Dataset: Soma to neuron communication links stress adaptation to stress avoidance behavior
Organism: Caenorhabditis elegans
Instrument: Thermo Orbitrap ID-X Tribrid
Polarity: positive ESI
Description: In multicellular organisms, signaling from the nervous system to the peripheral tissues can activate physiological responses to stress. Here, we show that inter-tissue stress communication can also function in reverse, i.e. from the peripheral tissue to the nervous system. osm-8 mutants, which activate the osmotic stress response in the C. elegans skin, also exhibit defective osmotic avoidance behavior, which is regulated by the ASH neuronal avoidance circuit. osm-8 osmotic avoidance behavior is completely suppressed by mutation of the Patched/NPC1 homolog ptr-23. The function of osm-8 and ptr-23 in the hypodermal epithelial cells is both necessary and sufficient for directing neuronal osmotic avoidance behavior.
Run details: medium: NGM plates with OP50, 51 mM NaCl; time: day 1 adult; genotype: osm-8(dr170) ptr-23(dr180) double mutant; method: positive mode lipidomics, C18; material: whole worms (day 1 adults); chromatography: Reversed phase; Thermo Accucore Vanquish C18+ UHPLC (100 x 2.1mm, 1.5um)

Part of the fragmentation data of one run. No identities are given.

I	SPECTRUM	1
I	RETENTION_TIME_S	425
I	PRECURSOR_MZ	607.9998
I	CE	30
98.074 = 797
123.117 = 855
161.989 = 730
184.073 = 889
202.108 = 1000
342.189 = 767
504.513 = 765

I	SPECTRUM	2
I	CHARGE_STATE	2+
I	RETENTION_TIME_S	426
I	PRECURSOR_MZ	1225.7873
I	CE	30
184.072 = 156
206.346 = 114
524.319 = 124
524.458 = 112
556.022 = 125
565.614 = 116
641.456 = 1000
642.459 = 353
765.450 = 455
793.911 = 147
824.515 = 650
825.532 = 207
1875.678 = 122

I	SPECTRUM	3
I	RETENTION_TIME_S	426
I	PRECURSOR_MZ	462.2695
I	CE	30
88.112 = 1000
102.128 = 771
278.835 = 902
330.947 = 886

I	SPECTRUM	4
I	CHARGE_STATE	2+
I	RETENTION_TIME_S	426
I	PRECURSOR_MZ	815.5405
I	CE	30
184.073 = 1000
185.077 = 96
1130.252 = 43
1475.588 = 49
1611.021 = 54

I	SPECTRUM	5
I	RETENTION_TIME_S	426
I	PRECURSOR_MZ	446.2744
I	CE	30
61.363 = 666
74.635 = 672
78.354 = 533
88.112 = 1000
252.494 = 644
392.060 = 529

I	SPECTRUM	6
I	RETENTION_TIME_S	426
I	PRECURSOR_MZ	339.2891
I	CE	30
59.177 = 961
68.631 = 869
68.899 = 832
81.221 = 902
88.181 = 928
145.027 = 1000
323.846 = 941

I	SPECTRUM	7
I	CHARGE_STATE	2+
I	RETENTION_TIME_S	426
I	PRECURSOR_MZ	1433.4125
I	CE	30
202.107 = 76
216.123 = 154
285.181 = 112
298.201 = 84
367.260 = 62
385.273 = 71
499.298 = 57
581.381 = 60
768.479 = 44
782.481 = 51
1051.624 = 38
1134.716 = 38
1184.768 = 55
1226.283 = 39
1335.822 = 57
1383.368 = 40
1433.418 = 1000
1706.016 = 39
2076.926 = 42
2123.952 = 45
2567.672 = 38
2653.373 = 45

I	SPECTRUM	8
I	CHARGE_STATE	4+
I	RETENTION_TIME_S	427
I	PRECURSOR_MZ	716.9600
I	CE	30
202.107 = 741
216.124 = 527
325.723 = 217
375.765 = 177
391.740 = 212
476.318 = 183
476.823 = 208
485.286 = 349
533.331 = 353
567.365 = 225
639.065 = 207
639.400 = 177
663.673 = 196
663.931 = 236
691.937 = 213
692.688 = 253
716.959 = 1000
768.466 = 246
810.016 = 212
857.209 = 319
859.546 = 311
868.563 = 292

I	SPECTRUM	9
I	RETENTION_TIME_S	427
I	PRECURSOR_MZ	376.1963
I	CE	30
58.180 = 684
59.562 = 699
61.381 = 1000
65.220 = 720
88.112 = 918
88.866 = 649
104.512 = 833
137.640 = 998
158.921 = 739
193.682 = 760
198.719 = 674
218.673 = 942
264.510 = 762

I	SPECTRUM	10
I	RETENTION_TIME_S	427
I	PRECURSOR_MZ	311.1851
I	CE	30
62.046 = 990
69.895 = 1000
71.101 = 892
121.101 = 964

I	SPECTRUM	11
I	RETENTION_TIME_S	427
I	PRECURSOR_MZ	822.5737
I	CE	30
86.096 = 42
184.073 = 1000
639.500 = 31

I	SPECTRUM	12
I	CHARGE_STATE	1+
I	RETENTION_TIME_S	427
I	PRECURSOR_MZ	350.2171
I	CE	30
94.020 = 875
112.045 = 753
160.807 = 847
171.959 = 841
193.095 = 1000

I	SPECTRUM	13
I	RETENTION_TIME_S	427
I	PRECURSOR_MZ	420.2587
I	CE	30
60.642 = 1000
83.517 = 971
116.719 = 919
124.798 = 957
153.958 = 990

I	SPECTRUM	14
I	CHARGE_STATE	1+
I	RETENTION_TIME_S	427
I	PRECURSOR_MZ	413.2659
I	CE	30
87.500 = 145
90.182 = 145
109.612 = 151
122.398 = 147
175.732 = 156
301.142 = 294
301.579 = 133
394.066 = 176
413.268 = 1000

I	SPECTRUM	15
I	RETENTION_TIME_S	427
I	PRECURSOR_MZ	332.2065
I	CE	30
52.223 = 914
68.194 = 908
75.803 = 898
92.763 = 816
94.352 = 945
104.772 = 852
158.403 = 991
169.088 = 1000
295.585 = 847

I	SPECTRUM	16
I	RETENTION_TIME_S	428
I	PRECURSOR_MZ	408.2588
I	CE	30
99.044 = 963
102.900 = 852
123.080 = 811
144.834 = 861
239.294 = 1000

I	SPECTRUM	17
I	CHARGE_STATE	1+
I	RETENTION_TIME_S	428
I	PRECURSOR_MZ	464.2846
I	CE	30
71.066 = 909
74.096 = 942
95.112 = 1000
101.060 = 907
275.802 = 854
309.123 = 863

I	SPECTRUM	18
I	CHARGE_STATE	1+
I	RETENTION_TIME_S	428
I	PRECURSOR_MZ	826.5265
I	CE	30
125.000 = 24
184.073 = 1000

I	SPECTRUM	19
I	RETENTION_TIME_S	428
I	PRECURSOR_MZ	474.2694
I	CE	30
88.112 = 1000
138.374 = 487
302.246 = 461
436.320 = 523

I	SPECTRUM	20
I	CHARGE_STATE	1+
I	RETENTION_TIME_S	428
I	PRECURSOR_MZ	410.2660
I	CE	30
50.801 = 875
58.011 = 790
61.924 = 827
84.593 = 766
90.058 = 927
103.788 = 1000
133.330 = 738
249.634 = 917

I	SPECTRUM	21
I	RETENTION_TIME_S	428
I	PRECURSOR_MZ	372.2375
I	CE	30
56.924 = 295
59.060 = 331
86.867 = 305
88.112 = 1000
93.114 = 289
102.128 = 324
176.858 = 287

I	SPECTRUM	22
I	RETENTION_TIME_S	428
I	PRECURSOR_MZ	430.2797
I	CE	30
77.981 = 263
79.705 = 272
82.729 = 271
88.112 = 1000
237.777 = 319

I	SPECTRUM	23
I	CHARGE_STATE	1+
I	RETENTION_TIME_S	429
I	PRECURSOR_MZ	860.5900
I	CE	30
184.073 = 1000
677.506 = 37
802.534 = 35

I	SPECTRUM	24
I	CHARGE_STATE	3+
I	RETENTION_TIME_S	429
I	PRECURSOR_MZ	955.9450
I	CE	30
202.108 = 138
216.123 = 236
284.186 = 94
285.180 = 132
298.201 = 89
325.723 = 75
367.259 = 103
375.766 = 70
476.819 = 80
485.286 = 114
517.357 = 75
617.909 = 133
668.443 = 99
768.468 = 106
817.202 = 68
817.523 = 86
850.552 = 74
851.534 = 63
884.570 = 111
955.949 = 1000
1265.756 = 85
1284.826 = 91

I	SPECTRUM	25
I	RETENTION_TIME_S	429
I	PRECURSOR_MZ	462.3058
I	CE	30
88.112 = 1000
97.064 = 406
99.043 = 489
102.128 = 429
121.101 = 377
176.955 = 433

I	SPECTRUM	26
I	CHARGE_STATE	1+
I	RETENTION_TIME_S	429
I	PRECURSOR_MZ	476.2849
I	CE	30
51.191 = 917
59.060 = 1000
65.124 = 855
80.065 = 956
140.503 = 981
188.676 = 976
351.442 = 995
433.294 = 952

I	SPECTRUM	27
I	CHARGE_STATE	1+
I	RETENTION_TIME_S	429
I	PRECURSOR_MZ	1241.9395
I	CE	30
182.936 = 1000
184.074 = 988
185.927 = 954
304.753 = 860
1043.517 = 941

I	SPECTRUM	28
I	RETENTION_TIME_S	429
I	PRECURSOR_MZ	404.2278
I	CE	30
57.480 = 361
58.316 = 341
88.112 = 1000
121.976 = 367

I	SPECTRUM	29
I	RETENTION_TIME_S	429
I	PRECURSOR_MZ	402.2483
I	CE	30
88.112 = 1000
99.044 = 781
102.127 = 744
113.059 = 593
139.076 = 617
290.805 = 599

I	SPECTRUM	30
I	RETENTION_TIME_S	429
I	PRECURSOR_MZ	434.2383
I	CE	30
51.178 = 311
51.514 = 358
74.096 = 391
88.112 = 1000
111.503 = 320
113.318 = 329
172.694 = 417

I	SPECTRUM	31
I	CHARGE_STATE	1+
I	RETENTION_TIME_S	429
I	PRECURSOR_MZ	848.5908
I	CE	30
108.083 = 41
127.055 = 47
184.073 = 1000
501.436 = 52
591.954 = 57
665.471 = 72
739.695 = 73
806.698 = 52

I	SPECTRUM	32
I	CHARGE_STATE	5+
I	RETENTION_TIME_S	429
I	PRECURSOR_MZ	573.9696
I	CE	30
263.680 = 482
573.974 = 1000
820.890 = 428
1211.756 = 480
1654.362 = 546

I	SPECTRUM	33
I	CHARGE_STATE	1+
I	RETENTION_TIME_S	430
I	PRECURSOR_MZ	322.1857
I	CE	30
77.941 = 885
252.742 = 878
268.110 = 811
300.149 = 1000

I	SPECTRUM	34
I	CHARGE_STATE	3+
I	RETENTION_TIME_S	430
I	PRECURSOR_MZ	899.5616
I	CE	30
202.107 = 321
216.123 = 836
285.182 = 237
298.202 = 213
367.260 = 146
391.744 = 153
426.272 = 133
485.287 = 152
499.304 = 120
567.369 = 109
674.926 = 114
675.425 = 124
761.164 = 123
768.464 = 116
827.856 = 130
828.187 = 208
828.526 = 193
899.566 = 1000
982.595 = 140
1200.240 = 158
1200.751 = 121
1265.764 = 136

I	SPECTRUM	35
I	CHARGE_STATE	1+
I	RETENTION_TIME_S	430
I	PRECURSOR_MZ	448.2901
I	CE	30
61.025 = 240
64.964 = 255
88.112 = 1000
99.044 = 281

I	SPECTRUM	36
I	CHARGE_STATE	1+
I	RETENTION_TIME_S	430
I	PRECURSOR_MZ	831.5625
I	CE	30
124.999 = 33
184.073 = 1000
185.077 = 285
186.077 = 149

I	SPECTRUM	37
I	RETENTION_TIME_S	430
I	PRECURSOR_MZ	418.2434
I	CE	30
59.060 = 585
62.038 = 503
88.112 = 1000
100.876 = 530
102.128 = 493
111.080 = 553
125.947 = 516
153.091 = 491
179.045 = 524
212.216 = 561
223.127 = 498

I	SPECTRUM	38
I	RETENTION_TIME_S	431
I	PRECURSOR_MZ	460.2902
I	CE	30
88.112 = 445
119.086 = 1000
149.957 = 421
159.065 = 968
345.950 = 406
383.319 = 557

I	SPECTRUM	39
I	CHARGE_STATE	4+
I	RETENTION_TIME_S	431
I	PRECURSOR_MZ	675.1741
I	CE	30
202.108 = 611
216.122 = 1000
284.185 = 317
284.682 = 231
298.199 = 263
318.947 = 205
325.722 = 231
391.745 = 302
485.283 = 421
533.838 = 200
545.012 = 453
545.352 = 262
567.860 = 274
572.374 = 223
621.145 = 390
621.392 = 438
621.645 = 714
675.173 = 985
774.972 = 232
775.481 = 245
800.833 = 298
916.570 = 289

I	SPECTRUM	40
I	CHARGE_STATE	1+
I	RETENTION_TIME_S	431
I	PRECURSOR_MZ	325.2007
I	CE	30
55.393 = 838
99.378 = 941
114.227 = 1000

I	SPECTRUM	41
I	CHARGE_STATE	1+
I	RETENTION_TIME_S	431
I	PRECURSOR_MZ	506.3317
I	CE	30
73.054 = 408
88.112 = 1000
90.081 = 358
97.065 = 468
101.059 = 465
460.000 = 367

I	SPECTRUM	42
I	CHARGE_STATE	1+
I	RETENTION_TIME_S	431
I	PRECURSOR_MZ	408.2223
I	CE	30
97.065 = 1000
125.071 = 892
231.984 = 935
324.357 = 956
406.255 = 994

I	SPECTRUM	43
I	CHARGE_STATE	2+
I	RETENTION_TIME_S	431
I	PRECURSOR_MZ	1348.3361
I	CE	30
202.107 = 350
216.123 = 687
217.128 = 169
285.181 = 497
298.202 = 534
367.259 = 251
485.287 = 223
499.302 = 266
567.366 = 144
568.363 = 211
581.379 = 158
782.478 = 186
783.501 = 158
851.547 = 167
1141.242 = 144
1242.279 = 141
1349.839 = 1000
1350.279 = 143
1549.908 = 136
2116.333 = 141
2249.714 = 147
2399.518 = 274

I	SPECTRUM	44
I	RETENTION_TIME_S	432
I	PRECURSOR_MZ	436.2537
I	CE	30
67.064 = 166
113.941 = 175
149.023 = 1000
410.797 = 190

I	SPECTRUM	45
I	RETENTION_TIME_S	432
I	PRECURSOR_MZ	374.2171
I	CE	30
74.096 = 1000
88.111 = 828
99.045 = 654
123.081 = 775
199.016 = 867
372.074 = 699

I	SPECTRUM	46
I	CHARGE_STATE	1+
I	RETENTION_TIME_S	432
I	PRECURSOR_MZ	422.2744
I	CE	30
53.837 = 429
60.237 = 474
95.314 = 443
128.409 = 515
176.589 = 451
328.929 = 490
366.336 = 1000

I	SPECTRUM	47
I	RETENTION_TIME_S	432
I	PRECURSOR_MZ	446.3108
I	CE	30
74.986 = 364
77.955 = 365
79.063 = 449
88.112 = 1000
126.839 = 368
169.023 = 436
363.669 = 413

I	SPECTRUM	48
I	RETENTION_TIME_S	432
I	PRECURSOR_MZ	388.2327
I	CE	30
52.652 = 388
84.619 = 432
88.112 = 1000
103.069 = 416
209.571 = 345

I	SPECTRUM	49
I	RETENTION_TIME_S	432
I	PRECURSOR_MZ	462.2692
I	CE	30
50.052 = 889
58.411 = 1000
102.127 = 996
103.837 = 897
111.439 = 860
150.465 = 853
153.015 = 901

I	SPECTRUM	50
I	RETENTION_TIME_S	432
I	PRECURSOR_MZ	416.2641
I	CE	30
88.112 = 1000
125.294 = 793

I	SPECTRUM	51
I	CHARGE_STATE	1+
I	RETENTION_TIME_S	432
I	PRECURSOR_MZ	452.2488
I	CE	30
53.819 = 952
67.687 = 988
107.891 = 944
114.131 = 894
198.701 = 1000
227.357 = 960
266.750 = 907

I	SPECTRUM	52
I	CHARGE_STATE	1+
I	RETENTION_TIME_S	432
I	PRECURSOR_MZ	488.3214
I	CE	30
52.055 = 520
74.066 = 540
88.112 = 1000
327.253 = 684
423.215 = 554
439.532 = 601

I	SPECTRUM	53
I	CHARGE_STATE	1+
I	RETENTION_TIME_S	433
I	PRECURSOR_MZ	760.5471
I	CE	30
93.069 = 234
184.074 = 1000
543.822 = 234
619.472 = 451
648.678 = 240
694.929 = 302

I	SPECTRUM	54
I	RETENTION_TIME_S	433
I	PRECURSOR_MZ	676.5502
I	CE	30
184.073 = 303
245.152 = 46
336.732 = 47
345.172 = 45
355.262 = 1000
356.269 = 72
373.275 = 69
409.241 = 47
434.104 = 55
440.953 = 44
462.823 = 50

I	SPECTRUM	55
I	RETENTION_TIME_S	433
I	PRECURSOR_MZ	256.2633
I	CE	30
54.085 = 151
81.922 = 181
256.263 = 1000

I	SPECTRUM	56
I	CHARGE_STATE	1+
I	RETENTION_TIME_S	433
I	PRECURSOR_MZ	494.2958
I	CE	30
95.086 = 1000
145.924 = 918
340.917 = 938
491.702 = 920

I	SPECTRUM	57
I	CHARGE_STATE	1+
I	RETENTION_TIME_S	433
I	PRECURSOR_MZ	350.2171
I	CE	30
97.771 = 926
113.013 = 1000
135.530 = 908

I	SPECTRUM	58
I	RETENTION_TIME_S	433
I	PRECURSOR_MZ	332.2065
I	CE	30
50.976 = 825
169.085 = 936
169.965 = 1000
171.104 = 941
208.220 = 706
231.884 = 822
286.852 = 844

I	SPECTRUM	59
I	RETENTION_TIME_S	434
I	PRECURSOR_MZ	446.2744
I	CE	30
88.112 = 1000
109.065 = 483
132.082 = 518
263.972 = 581

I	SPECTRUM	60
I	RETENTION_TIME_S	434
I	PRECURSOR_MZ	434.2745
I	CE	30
53.845 = 919
112.316 = 917
122.922 = 910
134.590 = 882
160.451 = 1000
183.887 = 835
218.406 = 849
361.062 = 963

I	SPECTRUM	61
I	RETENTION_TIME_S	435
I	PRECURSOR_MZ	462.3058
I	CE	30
88.112 = 898
224.907 = 625
249.156 = 680
283.265 = 1000
312.267 = 695

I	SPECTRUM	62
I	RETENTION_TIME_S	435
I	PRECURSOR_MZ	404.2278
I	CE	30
89.978 = 989
99.043 = 1000
143.099 = 973
167.916 = 921

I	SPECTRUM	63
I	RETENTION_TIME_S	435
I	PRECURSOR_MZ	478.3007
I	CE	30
57.422 = 370
68.866 = 371
88.112 = 1000
108.435 = 369
108.444 = 420
140.908 = 413
266.514 = 439
279.874 = 433
